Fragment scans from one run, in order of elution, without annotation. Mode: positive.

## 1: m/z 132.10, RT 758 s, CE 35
strong (>30%): 86.15

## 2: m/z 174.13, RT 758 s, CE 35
strong (>30%): 154.15 156.09 157.10 153.53 162.89 132.15
medium (5-30%): 128.13 162.22 114.16 133.12 146.08 165.76 164.99 142.22 130.14 118.31 145.06 97.33
weak (<5%): 88.19 159.19 160.70 129.21

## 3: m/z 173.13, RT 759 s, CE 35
strong (>30%): 156.22 132.17
medium (5-30%): 155.13 131.55 145.18
weak (<5%): 164.21 117.06 153.20 59.28 127.09

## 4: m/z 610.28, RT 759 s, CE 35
strong (>30%): 397.26 448.23
medium (5-30%): 398.37 449.21 577.30 195.19 436.07 365.23 368.16 578.41 236.24
weak (<5%): 366.26 592.30 437.23

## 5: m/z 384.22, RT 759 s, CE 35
strong (>30%): 132.14
weak (<5%): 253.16

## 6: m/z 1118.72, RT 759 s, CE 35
strong (>30%): 835.29
medium (5-30%): 1101.74

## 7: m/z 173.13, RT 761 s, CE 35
strong (>30%): 156.13 132.04
medium (5-30%): 155.31 145.08
weak (<5%): 117.15 164.19 59.17

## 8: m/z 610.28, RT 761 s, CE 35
strong (>30%): 448.24 397.24
medium (5-30%): 398.25 449.24 577.21 436.22 195.10 365.24 368.24 578.33 236.15
weak (<5%): 366.21 592.26 437.22 434.20

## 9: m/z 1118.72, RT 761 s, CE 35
strong (>30%): 982.55 1095.03

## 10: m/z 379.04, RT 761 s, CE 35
strong (>30%): 310.98 309.99

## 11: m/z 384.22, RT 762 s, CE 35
strong (>30%): 132.22
medium (5-30%): 366.18
weak (<5%): 252.86 315.98 367.12

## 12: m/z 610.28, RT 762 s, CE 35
strong (>30%): 397.27 448.19 398.31
medium (5-30%): 449.30 577.24 195.20 578.32 436.25 368.22 365.27 236.17 366.23
weak (<5%): 592.15 369.29 336.12

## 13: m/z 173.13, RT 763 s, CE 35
strong (>30%): 156.09 132.07
medium (5-30%): 155.15 131.37 145.20

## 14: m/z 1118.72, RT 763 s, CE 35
strong (>30%): 1060.56 975.92 1100.81 1090.47 667.44

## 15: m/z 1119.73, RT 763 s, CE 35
strong (>30%): 833.81 877.54 1021.77

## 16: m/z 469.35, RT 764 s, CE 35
strong (>30%): 379.11 450.77 307.14
medium (5-30%): 340.11 337.89 429.06 374.36 405.23 315.12 288.93 451.68 248.85 277.14 427.89 415.78 426.07 433.30 266.33 445.61 263.88 177.22
weak (<5%): 423.97

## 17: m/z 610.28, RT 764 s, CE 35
strong (>30%): 448.27 397.22
medium (5-30%): 398.25 577.24 449.27 436.15 195.12 365.24 368.23 578.33 236.17
weak (<5%): 366.26 592.26 437.15

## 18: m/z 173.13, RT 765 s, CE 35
strong (>30%): 156.12 132.04
medium (5-30%): 155.17
weak (<5%): 117.11 131.08 145.33 149.98

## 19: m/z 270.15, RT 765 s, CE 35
strong (>30%): 252.95

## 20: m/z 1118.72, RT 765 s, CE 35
strong (>30%): 667.69
medium (5-30%): 877.89

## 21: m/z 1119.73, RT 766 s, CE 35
strong (>30%): 1101.04 1057.19
medium (5-30%): 682.08

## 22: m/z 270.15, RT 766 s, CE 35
strong (>30%): 252.92

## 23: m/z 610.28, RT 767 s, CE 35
strong (>30%): 397.24 448.22
medium (5-30%): 398.30 449.25 577.23 195.12 365.25 436.26 368.17 578.26 236.14 366.26
weak (<5%): 437.29 434.21 592.25

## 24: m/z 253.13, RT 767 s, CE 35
strong (>30%): 163.10 145.17
medium (5-30%): 199.06 216.86 162.48 91.00 169.11 85.17 127.06 235.06 157.07 197.21 208.25
weak (<5%): 97.26 144.52

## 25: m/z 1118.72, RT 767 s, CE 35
strong (>30%): 1086.76
medium (5-30%): 667.48

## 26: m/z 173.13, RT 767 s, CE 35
strong (>30%): 156.12 132.01
medium (5-30%): 155.10 131.16 145.14
weak (<5%): 150.02

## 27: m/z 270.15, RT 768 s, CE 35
strong (>30%): 253.08
medium (5-30%): 252.42

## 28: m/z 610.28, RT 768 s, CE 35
strong (>30%): 397.25 448.23
medium (5-30%): 398.31 449.32 577.29 195.11 436.15 368.14 365.20 578.27 236.16 366.22
weak (<5%): 434.22 437.20 592.26

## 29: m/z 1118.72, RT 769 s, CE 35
strong (>30%): 1054.91

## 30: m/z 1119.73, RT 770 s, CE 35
strong (>30%): 1101.11 1087.19
medium (5-30%): 1076.02 727.24 1093.19

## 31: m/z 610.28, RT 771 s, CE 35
strong (>30%): 448.22 397.23
medium (5-30%): 449.24 398.22 577.24 195.17 436.20 368.20 365.23 578.35 236.19
weak (<5%): 366.23 437.26

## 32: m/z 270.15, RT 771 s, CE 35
strong (>30%): 253.07 252.43
medium (5-30%): 242.02 155.16 229.00 116.26 203.88
weak (<5%): 127.21

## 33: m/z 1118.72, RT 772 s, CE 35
strong (>30%): 1007.66 1060.63
medium (5-30%): 859.62

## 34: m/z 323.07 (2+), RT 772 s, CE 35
strong (>30%): 130.13 387.06 516.08 314.55 258.61 291.60 285.61
medium (5-30%): 570.18 396.00 441.05 315.22 292.22 517.11
weak (<5%): 388.18 276.53 277.24 498.07 339.16

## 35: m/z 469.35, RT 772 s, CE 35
strong (>30%): 450.97 379.18 340.02
medium (5-30%): 307.17 394.19 323.03 216.93 369.06 421.57 460.04 335.03 453.31
weak (<5%): 235.47 259.13 402.25 318.35

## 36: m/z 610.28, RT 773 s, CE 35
strong (>30%): 397.26 448.23
medium (5-30%): 398.29 449.24 577.28 436.09 195.10 365.24 578.22 368.19 236.18
weak (<5%): 437.28 434.18 369.29 592.34 366.26

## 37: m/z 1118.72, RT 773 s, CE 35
strong (>30%): 667.26 1101.10

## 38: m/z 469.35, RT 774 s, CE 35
strong (>30%): 450.96 307.00 340.13 308.02 378.94
medium (5-30%): 447.46 446.40 393.97 247.06 423.32 404.44 369.11 434.07 337.44 432.68 303.50 375.21 340.87 362.28 427.91 353.31 320.09

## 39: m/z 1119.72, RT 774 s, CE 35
strong (>30%): 859.12 1101.37 1087.63
medium (5-30%): 1091.71

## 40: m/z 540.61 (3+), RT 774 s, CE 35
strong (>30%): 520.89 525.49 443.26 509.70 411.37
medium (5-30%): 335.87 334.10 494.93 950.20 444.11 486.86 337.15 522.72 233.39 505.18 426.29 715.46 378.06 532.53 574.20 581.52 736.30

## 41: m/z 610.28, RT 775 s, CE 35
strong (>30%): 397.27 448.19
medium (5-30%): 577.29 398.27 449.28 195.19 436.15 368.15 365.23 578.25 236.19 366.18
weak (<5%): 592.16 437.19

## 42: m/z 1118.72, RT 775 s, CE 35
strong (>30%): 1100.52
medium (5-30%): 450.88

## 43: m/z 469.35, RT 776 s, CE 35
strong (>30%): 451.00 307.14
medium (5-30%): 340.13 378.74 424.28 218.27 314.37 433.05 429.11 407.23 341.42 452.58 210.84 439.37 428.13 192.12
weak (<5%): 409.90 156.00 310.21 248.17 338.23 182.17

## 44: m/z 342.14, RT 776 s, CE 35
strong (>30%): 180.10

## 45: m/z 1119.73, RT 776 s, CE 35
strong (>30%): 1086.92 1091.74 1078.76 1009.34 991.03

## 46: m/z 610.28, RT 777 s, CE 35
strong (>30%): 448.18 397.30 398.29
medium (5-30%): 449.29 577.33 195.15 436.13 365.24 578.31 368.19 236.14
weak (<5%): 366.24 592.24 437.23 369.25

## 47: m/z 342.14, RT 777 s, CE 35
strong (>30%): 180.15

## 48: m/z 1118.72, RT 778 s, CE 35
strong (>30%): 945.65 485.17 856.54
medium (5-30%): 834.20 465.52 986.47

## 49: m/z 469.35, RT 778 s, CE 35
strong (>30%): 451.09 339.93 452.39
medium (5-30%): 307.16 394.15 379.07 282.28 427.28 348.79 349.97 241.13 433.02 247.17 395.00 222.91 269.35 292.06 428.29 377.32 308.18 353.15 237.26

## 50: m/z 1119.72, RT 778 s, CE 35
strong (>30%): 1008.81 910.51 569.55

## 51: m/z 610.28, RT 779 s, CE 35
strong (>30%): 448.15 397.28 398.26 449.17
medium (5-30%): 577.29 195.11 578.38 436.16 368.20 365.23 236.22 366.20
weak (<5%): 437.16 592.23 369.30

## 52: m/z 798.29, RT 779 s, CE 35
strong (>30%): 309.11 579.69 683.54 664.04 415.23 505.41 752.05
medium (5-30%): 708.18 426.12

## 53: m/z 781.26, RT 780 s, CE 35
strong (>30%): 533.75 697.72 634.33 656.15 582.19 406.36 380.26 619.23 620.84 651.68
medium (5-30%): 576.88 404.04 603.27 700.56
weak (<5%): 698.43

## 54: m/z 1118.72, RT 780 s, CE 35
strong (>30%): 1092.01 312.16

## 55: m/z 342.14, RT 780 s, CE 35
strong (>30%): 180.16
weak (<5%): 274.05

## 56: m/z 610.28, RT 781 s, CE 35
strong (>30%): 397.27 448.22
medium (5-30%): 449.30 398.27 577.24 436.17 195.13 365.23 368.22 578.24 236.24
weak (<5%): 592.24 366.19 224.17

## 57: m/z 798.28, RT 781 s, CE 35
strong (>30%): 682.77 732.75 648.90
medium (5-30%): 685.49 517.08

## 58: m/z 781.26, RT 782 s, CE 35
strong (>30%): 754.65 763.07 681.31 683.19 697.62 619.97 699.50 601.43
medium (5-30%): 716.72 627.05 690.89 284.88 698.66 679.45 619.13

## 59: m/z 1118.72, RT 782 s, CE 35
strong (>30%): 915.43 1056.17

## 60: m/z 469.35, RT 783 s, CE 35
strong (>30%): 450.99 368.77 306.98 427.89 376.19 371.07 348.96 379.23 247.06 382.40 377.20 283.23
medium (5-30%): 452.00 306.05 227.07 437.97 415.61 240.97 188.22 411.07 169.94 229.28

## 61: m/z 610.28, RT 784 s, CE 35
strong (>30%): 448.23 397.23 449.19 398.27
medium (5-30%): 577.31 195.10 436.13 578.36 365.23 368.11 236.17 366.30
weak (<5%): 369.14 437.22 592.26 174.18 434.27 224.23

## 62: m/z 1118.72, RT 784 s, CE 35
strong (>30%): 1057.60 609.44
medium (5-30%): 655.41 1091.05

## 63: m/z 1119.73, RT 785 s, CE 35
strong (>30%): 1020.63 1086.90

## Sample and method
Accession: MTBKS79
